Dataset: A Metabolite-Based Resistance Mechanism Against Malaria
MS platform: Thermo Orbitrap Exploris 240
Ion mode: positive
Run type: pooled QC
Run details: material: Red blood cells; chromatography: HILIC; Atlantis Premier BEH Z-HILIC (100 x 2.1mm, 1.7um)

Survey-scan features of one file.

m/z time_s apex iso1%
74.096 1 8.2e6 -
74.096 2 9.2e6 -
74.096 18 2.5e6 -
60.044 21 7.1e5 -
74.096 23 2.7e6 -
74.096 31 2.6e6 -
74.096 34 2.7e6 -
74.096 40 2.9e6 -
74.096 43 3.4e6 -
708.510 43 1.0e6 52
448.290 44 6.2e5 -
378.357 45 3.0e6 22
333.299 45 2.9e6 19
394.352 45 1.9e6 22
350.326 46 1.0e7 20
360.310 46 2.3e6 21
486.265 46 1.5e6 30
336.310 46 1.1e6 25
60.044 46 1.0e6 -
380.336 46 6.2e5 17
432.237 47 3.2e7 27
460.268 47 2.8e7 29
415.211 47 1.9e7 26
332.279 47 5.8e6 17
198.185 47 3.3e6 12
473.264 47 1.9e6 26
191.179 47 1.6e6 14
453.167 47 1.6e6 25
459.248 47 1.1e6 24
458.233 47 9.2e5 24
297.242 47 9.2e5 17
376.305 47 8.0e5 25
329.149 47 7.6e5 16
437.193 47 6.8e5 25
488.300 47 6.6e5 32
209.190 47 6.4e5 -
347.160 49 1.6e6 18
228.195 50 3.6e6 13
166.086 50 2.6e6 8
361.175 50 1.2e6 20
384.295 50 1.1e6 21
309.227 50 2.3e6 -
212.091 50 1.6e6 12
326.253 50 8.6e5 16
244.190 50 7.1e5 -
214.180 50 6.3e5 17
251.185 52 4.4e6 13
196.096 52 7.5e5 -
426.357 53 1.1e7 26
315.133 53 5.0e6 18
428.373 53 4.7e6 26
256.118 53 2.2e6 12
237.133 53 8.3e5 -
254.159 53 7.1e5 -
298.185 53 6.3e5 -
400.341 54 1.5e7 24
424.341 54 2.6e6 25
333.144 54 2.6e6 19
301.118 54 1.4e6 15
414.357 54 1.1e6 30
237.169 54 9.7e5 -
372.310 55 1.5e6 22
398.326 55 1.1e6 25
386.326 55 1.0e6 24
314.217 55 8.4e5 -
406.352 55 6.8e5 23
318.300 56 7.6e6 17
362.326 56 2.6e6 20
615.178 56 2.0e6 35
520.331 56 1.1e6 -
564.358 56 9.4e5 27
209.138 56 9.3e5 -
193.143 56 7.4e5 -
608.384 56 7.1e5 19
239.149 57 1.7e7 10
496.339 57 1.7e7 26
300.201 57 1.0e7 -
274.274 57 8.6e6 15
256.175 57 7.0e6 -
344.227 57 6.8e6 -
524.370 57 6.1e6 -
388.253 57 4.3e6 -
283.175 57 3.8e6 -
432.279 57 3.2e6 -
522.354 57 2.7e6 -
476.306 57 2.6e6 -
114.091 57 2.2e6 -
361.139 57 1.8e6 22
480.344 57 1.4e6 -
284.206 57 1.4e6 -
319.128 57 1.3e6 -
198.076 57 1.1e6 -
230.247 57 1.0e6 -
186.221 57 9.8e5 -
282.191 57 8.2e5 -
358.207 57 6.9e5 -
195.122 58 1.7e7 9
184.985 58 9.6e5 -
194.117 59 6.1e5 -
74.096 62 3.2e6 -
